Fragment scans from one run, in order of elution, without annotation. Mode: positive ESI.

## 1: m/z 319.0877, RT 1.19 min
(301.102;100)
(283.107;84)
(231.053;35)
(267.070;30)
(299.129;27)
(249.070;19)
(302.109;16)
(284.090;15)
(257.122;10)
(217.051;10)
(265.110;8)
(300.264;6)
(281.106;6)
(156.076;5)
(205.059;5)
(255.103;4)

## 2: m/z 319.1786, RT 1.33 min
(301.096;100)
(283.089;81)
(231.019;31)
(299.110;28)
(249.051;20)
(267.028;18)
(284.089;14)
(302.086;13)
(217.086;11)
(257.115;11)
(265.072;9)
(205.011;7)
(187.011;5)
(255.110;5)
(300.140;5)
(215.047;4)

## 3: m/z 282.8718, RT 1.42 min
(265.209;100)
(247.247;79)
(149.168;18)
(226.034;15)
(177.121;14)
(137.092;13)
(135.110;13)
(264.188;12)
(266.140;12)
(263.253;12)
(147.042;11)
(237.076;11)
(191.059;11)
(248.216;10)
(245.200;10)
(121.148;9)
(163.081;8)
(209.185;7)
(111.133;6)
(184.202;5)
(246.184;4)
(157.082;4)
(219.046;4)

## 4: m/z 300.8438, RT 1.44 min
(283.095;100)
(281.110;35)
(187.005;26)
(265.092;15)
(231.037;14)
(255.146;9)
(215.075;8)
(217.062;7)
(227.045;7)
(282.040;6)
(257.080;6)
(282.348;5)
(165.103;4)
(271.092;4)

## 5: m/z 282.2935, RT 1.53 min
(247.206;100)
(265.256;97)
(263.144;29)
(225.969;22)
(147.083;18)
(135.165;18)
(266.178;17)
(191.230;14)
(248.167;14)
(205.088;11)
(114.140;11)
(149.107;10)
(121.077;10)
(163.094;9)
(150.995;8)
(209.185;8)
(264.774;7)
(245.186;7)
(177.179;7)
(165.128;7)
(148.058;6)
(221.094;6)
(137.096;6)
(111.059;6)
(187.043;6)
(109.097;5)
(195.051;5)
(125.058;5)
(237.058;5)
(239.083;5)
(181.183;5)
(235.117;4)
(157.093;4)
(255.052;4)

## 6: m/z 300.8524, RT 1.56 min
(283.108;100)
(281.071;31)
(187.008;17)
(217.071;12)
(265.052;11)
(263.189;9)
(231.028;8)
(282.005;5)
(239.030;4)
(255.049;4)

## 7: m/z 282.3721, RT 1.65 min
(265.215;100)
(247.182;100)
(263.179;44)
(163.196;27)
(149.152;27)
(226.102;27)
(177.176;23)
(266.237;17)
(147.149;15)
(139.060;13)
(137.153;12)
(111.137;9)
(107.128;9)
(123.110;9)
(191.227;9)
(245.135;9)
(212.119;8)
(248.199;7)
(114.131;7)
(205.180;6)
(211.049;5)
(167.146;5)
(264.241;5)
(227.069;5)
(210.099;5)
(128.165;5)
(237.041;5)
(105.115;4)
(179.079;4)
(255.079;4)
(262.779;4)

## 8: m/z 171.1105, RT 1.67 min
(150.991;100)
(140.865;26)
(124.987;10)

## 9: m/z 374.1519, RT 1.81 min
(356.170;100)
(346.243;27)
(357.223;21)
(355.190;14)
(200.085;13)
(175.146;13)
(347.185;10)
(170.030;8)
(274.024;8)
(318.030;7)
(213.071;6)
(177.123;5)
(305.135;5)
(203.218;4)

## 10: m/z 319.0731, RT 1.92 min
(301.092;100)
(283.115;71)
(231.037;34)
(299.114;22)
(267.039;19)
(249.030;17)
(302.125;11)
(284.092;10)
(217.048;8)
(265.052;8)
(257.132;7)
(275.109;5)

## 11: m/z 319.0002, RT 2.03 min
(301.126;100)
(283.070;97)
(231.033;39)
(299.106;36)
(249.014;19)
(267.025;18)
(302.059;16)
(284.135;10)
(257.173;9)
(265.017;8)
(273.046;7)
(255.146;7)
(217.046;7)
(187.016;7)
(300.072;7)
(231.931;5)
(173.000;5)
(205.014;4)
(249.184;4)
(203.061;4)

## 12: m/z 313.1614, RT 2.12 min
(295.062;100)
(123.095;84)
(257.203;73)
(277.132;62)
(109.106;50)
(293.126;43)
(297.200;42)
(253.131;40)
(163.189;40)
(172.104;36)
(232.848;28)
(135.115;23)
(311.366;23)
(284.866;23)
(158.905;22)
(282.178;22)
(200.053;21)
(237.194;20)
(138.053;20)
(191.118;19)
(288.803;19)
(222.084;18)
(190.210;17)
(209.132;17)
(266.115;17)
(251.059;16)
(268.928;16)
(219.188;16)
(188.022;16)
(269.772;15)
(160.866;15)
(225.265;15)
(146.962;14)
(284.116;14)
(230.137;14)
(200.997;13)

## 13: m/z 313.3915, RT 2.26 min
(295.139;100)
(294.222;83)
(297.094;75)
(296.313;64)
(277.042;50)
(125.071;48)
(252.066;47)
(200.084;43)
(169.149;42)
(137.160;41)
(280.015;41)
(257.232;40)
(288.991;40)
(158.959;35)
(266.025;35)
(227.116;33)
(284.103;32)
(205.022;30)
(289.830;29)
(239.277;28)
(271.186;27)
(192.099;27)
(215.180;24)
(203.171;24)
(253.036;23)
(220.240;23)
(267.048;22)
(284.308;22)
(199.074;22)
(263.115;20)
(289.209;20)
(268.084;19)
(178.147;19)
(145.147;18)
(292.928;18)
(270.111;17)

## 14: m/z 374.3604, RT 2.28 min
(356.190;100)
(346.168;31)
(357.172;26)
(175.124;14)
(318.005;9)
(347.200;9)
(170.138;6)
(249.065;6)
(339.172;6)
(105.108;5)
(200.019;5)
(355.283;5)
(205.139;5)
(359.166;5)
(147.078;4)
(304.143;4)
(290.102;4)

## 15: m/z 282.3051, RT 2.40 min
(265.220;100)
(247.224;95)
(263.214;32)
(226.001;25)
(177.119;24)
(163.205;20)
(245.242;20)
(111.092;18)
(121.154;17)
(248.229;14)
(237.103;14)
(110.140;13)
(191.144;12)
(241.039;12)
(264.327;11)
(109.146;11)
(266.277;11)
(198.197;8)
(139.138;8)
(170.156;7)
(132.993;7)
(179.167;7)
(151.183;7)
(184.161;7)
(137.177;7)
(167.090;7)
(142.053;6)
(165.139;6)
(257.823;6)
(123.128;6)
(153.064;6)
(101.106;6)
(128.151;6)
(114.134;6)
(249.049;5)
(204.209;5)

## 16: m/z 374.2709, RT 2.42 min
(356.189;100)
(346.208;25)
(357.230;17)
(175.119;17)
(357.019;15)
(144.131;12)
(200.106;10)
(347.200;8)
(169.995;8)
(345.783;6)
(355.132;6)
(205.125;6)
(329.228;6)
(274.003;5)
(318.023;5)
(184.079;4)
(339.213;4)
(226.266;4)
(188.103;4)
(187.064;4)

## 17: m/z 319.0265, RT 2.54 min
(283.093;100)
(301.099;97)
(231.027;40)
(299.106;30)
(284.131;20)
(267.018;15)
(249.036;14)
(300.085;11)
(302.084;11)
(217.080;8)
(255.081;7)
(257.030;7)
(203.040;6)
(258.106;6)
(219.120;6)
(151.079;5)
(107.103;5)
(273.018;5)
(231.974;4)

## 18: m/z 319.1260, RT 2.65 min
(283.083;100)
(301.075;87)
(231.031;42)
(299.073;27)
(284.127;16)
(302.142;15)
(267.016;15)
(257.117;15)
(300.192;13)
(249.022;13)
(265.102;11)
(255.095;8)
(299.237;8)
(258.122;7)
(217.080;6)
(281.041;6)
(232.061;6)
(268.008;6)
(218.054;5)

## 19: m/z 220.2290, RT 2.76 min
(202.113;100)
(161.074;40)
(200.976;21)
(178.023;5)
(201.232;5)

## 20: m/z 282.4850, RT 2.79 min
(247.212;100)
(265.243;85)
(226.045;33)
(263.164;24)
(135.143;22)
(237.013;17)
(149.096;16)
(163.154;15)
(248.216;14)
(266.199;11)
(123.146;11)
(137.148;11)
(107.141;10)
(109.111;10)
(264.294;10)
(177.229;9)
(151.059;8)
(205.117;8)
(223.081;8)
(198.154;7)
(209.171;7)
(165.139;7)
(147.021;7)
(188.048;7)
(133.102;6)
(212.157;6)
(155.115;5)
(139.044;5)
(195.133;5)
(198.952;5)
(167.157;4)
(197.133;4)
(170.178;4)
(263.827;4)

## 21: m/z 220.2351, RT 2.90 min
(200.938;100)
(202.153;38)
(200.081;36)
(161.073;32)
(149.938;26)
(192.179;18)
(177.223;18)
(183.030;15)
(174.022;15)
(163.178;14)
(201.803;12)
(190.201;12)
(159.992;11)
(145.052;10)
(180.085;9)
(172.928;9)
(201.237;9)
(173.225;8)
(202.771;7)
(203.089;4)

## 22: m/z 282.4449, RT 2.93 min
(247.196;100)
(265.213;100)
(263.224;30)
(226.055;29)
(191.109;22)
(149.112;18)
(163.181;15)
(245.233;14)
(135.119;14)
(123.153;13)
(125.129;12)
(248.143;12)
(236.980;11)
(109.118;11)
(266.200;11)
(151.069;10)
(264.326;10)
(212.221;10)
(252.929;10)
(121.087;8)
(255.090;8)
(240.016;8)
(209.207;8)
(111.134;7)
(177.097;7)
(147.039;7)
(128.140;7)
(139.029;7)
(114.132;6)
(165.167;6)
(134.092;6)
(209.009;6)
(170.115;5)
(218.993;5)
(150.022;5)
(205.168;5)

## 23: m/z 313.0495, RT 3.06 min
(177.033;100)
(145.064;49)
(297.113;27)
(188.049;27)
(255.075;26)
(147.080;19)
(253.050;19)
(227.073;16)
(266.910;16)
(251.809;16)
(292.982;16)
(276.018;15)
(257.228;15)
(288.117;15)
(283.174;14)
(294.057;12)
(105.053;11)
(269.769;11)
(268.967;11)
(121.104;10)
(187.076;10)
(199.124;10)
(295.198;10)
(294.905;9)
(165.209;9)
(175.129;9)
(233.070;9)
(219.117;8)
(137.022;8)
(239.122;7)
(279.077;7)
(200.052;7)
(245.241;7)
(271.862;7)
(110.085;7)
(186.146;7)

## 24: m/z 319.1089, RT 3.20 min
(301.111;100)
(283.103;82)
(231.040;36)
(299.069;24)
(266.960;21)
(249.066;20)
(302.092;16)
(257.193;16)
(284.068;12)
(215.108;9)
(255.039;8)
(232.055;7)
(300.014;7)
(217.019;7)
(300.235;6)
(265.107;5)
(299.216;4)
(275.125;4)

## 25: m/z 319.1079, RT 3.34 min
(301.153;100)
(283.113;80)
(299.200;25)
(267.016;24)
(231.039;22)
(284.066;12)
(302.101;10)
(249.033;10)
(217.078;10)
(286.084;8)
(300.087;8)
(257.112;8)
(215.022;8)
(265.122;6)
(205.047;6)
(290.958;5)
(202.991;5)
(282.117;5)
(258.231;5)
(246.180;4)
(187.063;4)
(268.064;4)
(181.077;4)
(156.121;4)

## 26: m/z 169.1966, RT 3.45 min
(153.147;100)
(121.027;46)
(165.115;45)
(151.040;29)
(166.865;23)

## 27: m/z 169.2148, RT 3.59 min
(144.210;100)
(128.989;47)

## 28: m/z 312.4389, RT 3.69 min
(177.013;100)
(145.086;72)
(188.049;67)
(178.079;11)
(189.049;7)
(146.093;6)
(175.130;6)
(117.121;6)
(176.115;5)

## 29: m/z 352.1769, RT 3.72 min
(333.198;100)
(334.105;73)
(335.012;29)
(332.143;25)
(164.898;22)
(335.324;18)
(330.294;17)
(285.048;15)
(175.086;13)
(262.037;13)
(332.743;11)
(322.064;11)
(215.026;10)
(275.027;10)
(334.231;10)
(157.053;10)
(293.062;10)
(314.892;10)
(307.099;9)
(336.084;8)
(291.043;8)
(151.022;8)
(305.995;7)
(252.149;7)
(277.192;7)
(254.803;7)
(216.241;7)
(272.928;7)
(312.085;7)
(323.066;6)
(269.053;6)
(232.897;6)
(167.118;6)
(330.714;6)
(220.865;6)
(316.934;6)

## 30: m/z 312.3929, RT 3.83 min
(177.062;100)
(188.016;89)
(145.054;75)
(178.039;9)
(189.019;9)
(117.129;8)
(146.055;6)
(283.256;6)
(293.026;6)
(294.016;6)
(267.102;5)
(295.146;5)
(253.033;5)
(176.059;4)

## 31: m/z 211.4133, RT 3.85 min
(114.053;100)
(183.201;95)
(194.116;88)
(193.097;71)
(192.087;66)
(191.072;61)
(149.053;50)
(167.046;47)
(150.021;39)
(163.022;35)
(191.236;32)
(133.114;32)
(151.991;29)
(153.180;26)
(111.115;20)
(169.115;19)
(181.146;19)
(125.130;16)
(120.115;14)
(139.084;14)
(130.051;11)
(127.147;9)
(109.145;9)
(152.896;7)
(137.177;6)
(150.994;6)
(123.080;5)
(194.923;5)

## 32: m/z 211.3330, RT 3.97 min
(191.097;100)
(192.000;84)
(181.121;34)
(173.103;26)
(107.139;21)
(110.143;21)
(192.964;19)
(139.124;18)
(147.101;17)
(153.160;15)
(137.070;14)
(163.145;14)
(194.176;13)
(175.178;12)
(125.104;12)
(196.147;10)
(137.897;10)
(116.991;10)
(154.146;9)
(101.084;9)
(126.959;8)
(193.865;7)
(141.053;6)
(146.084;6)
(120.021;5)
(121.038;5)
(165.116;5)
(195.239;5)

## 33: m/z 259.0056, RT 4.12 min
(240.107;100)
(173.983;87)
(239.134;68)
(241.079;45)
(197.072;35)
(159.112;26)
(215.156;25)
(230.276;22)
(198.057;18)
(199.151;18)
(247.960;15)
(226.116;13)
(216.058;11)
(231.122;11)
(223.928;11)
(117.109;9)
(150.990;9)
(147.133;8)
(150.116;8)
(227.958;8)
(198.930;8)
(162.116;7)
(213.985;7)
(173.114;7)
(200.014;7)
(187.208;7)
(149.113;6)
(161.113;6)
(242.028;6)
(217.908;6)
(235.022;6)
(127.053;6)
(196.053;6)
(223.115;5)

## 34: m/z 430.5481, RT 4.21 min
(234.128;100)
(398.328;92)
(267.139;92)
(412.268;89)
(193.093;45)
(394.283;33)
(399.331;31)
(209.150;23)
(206.155;22)
(183.063;22)
(128.118;22)
(207.082;21)
(384.290;19)
(157.087;19)
(219.025;18)
(236.195;18)
(337.319;16)
(249.248;13)
(233.137;13)
(153.018;12)
(235.183;12)
(143.012;12)
(415.264;11)
(415.074;11)
(414.267;10)
(194.087;10)
(195.046;10)
(169.069;10)
(145.065;10)
(368.298;10)
(411.176;9)
(412.953;8)
(410.742;8)
(178.070;8)
(417.398;8)
(197.124;8)

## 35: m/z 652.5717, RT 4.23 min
(440.177;100)
(244.082;80)
(441.179;20)
(409.174;12)
(245.080;10)

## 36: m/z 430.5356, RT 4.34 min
(412.282;100)
(411.973;89)
(413.192;67)
(415.205;54)
(411.292;51)
(372.041;43)
(398.385;41)
(410.750;40)
(234.151;39)
(413.998;38)
(338.127;36)
(405.114;35)
(369.981;31)
(384.192;29)
(414.285;28)
(345.054;27)
(412.924;26)
(335.080;25)
(319.164;23)
(299.967;23)
(376.074;23)
(401.964;21)
(383.132;21)
(167.115;21)
(386.008;20)
(310.245;20)
(392.900;19)
(181.111;18)
(266.975;18)
(268.060;18)
(271.178;18)
(399.377;18)
(390.013;17)
(286.081;17)
(384.901;17)
(387.090;17)

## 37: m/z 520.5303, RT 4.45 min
(503.260;100)
(504.247;23)
(486.092;10)
(502.127;7)
(473.106;7)
(501.239;6)
(474.847;6)
(459.013;5)
(501.924;5)
(505.198;5)
(398.650;5)
(457.087;5)
(509.741;4)
(434.080;4)
(375.097;4)
(483.094;4)

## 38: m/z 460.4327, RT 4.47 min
(443.175;100)
(415.237;76)
(444.201;24)
(425.150;15)
(416.235;14)
(251.119;12)
(205.103;10)
(249.058;8)
(392.248;6)
(221.104;5)
(348.175;4)

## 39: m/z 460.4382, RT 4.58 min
(443.152;100)
(415.261;52)
(251.136;31)
(444.201;24)
(425.080;21)
(416.193;12)
(415.957;10)
(337.070;9)
(250.084;9)
(348.124;9)
(433.330;7)
(408.043;7)
(414.851;7)
(249.051;7)
(424.039;7)
(355.139;6)
(452.678;6)
(205.111;6)
(441.915;6)
(327.022;5)
(413.273;5)
(432.143;5)
(392.239;5)
(257.178;5)
(265.094;5)
(371.326;4)
(386.230;4)
(325.178;4)
(442.135;4)
(360.127;4)
(441.171;4)
(263.039;4)

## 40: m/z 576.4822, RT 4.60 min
(326.153;100)
(461.286;84)
(251.107;56)
(211.117;50)
(327.179;37)
(462.265;29)
(556.902;23)
(559.179;18)
(529.717;13)
(223.067;12)
(252.137;10)
(539.839;9)
(560.193;9)
(558.235;9)
(428.736;9)
(183.099;9)
(558.666;8)
(433.268;8)
(516.092;8)
(529.035;8)
(516.928;7)
(475.048;7)
(392.298;7)
(530.512;7)
(557.763;7)
(414.293;7)
(349.065;7)
(487.156;7)
(527.158;7)
(478.833;6)
(530.003;6)
(178.046;6)
(310.963;6)
(557.408;6)
(413.093;6)
(512.961;6)

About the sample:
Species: Fungi
Acquired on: amaZon X
Preparation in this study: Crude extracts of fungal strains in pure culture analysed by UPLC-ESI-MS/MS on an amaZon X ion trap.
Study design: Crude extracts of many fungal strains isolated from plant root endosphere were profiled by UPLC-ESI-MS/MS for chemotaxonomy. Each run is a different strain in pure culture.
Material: crude extract of pure fungal culture
Setting: root endosphere isolate
Method: UPLC-ESI-MS/MS, amaZon X
Study: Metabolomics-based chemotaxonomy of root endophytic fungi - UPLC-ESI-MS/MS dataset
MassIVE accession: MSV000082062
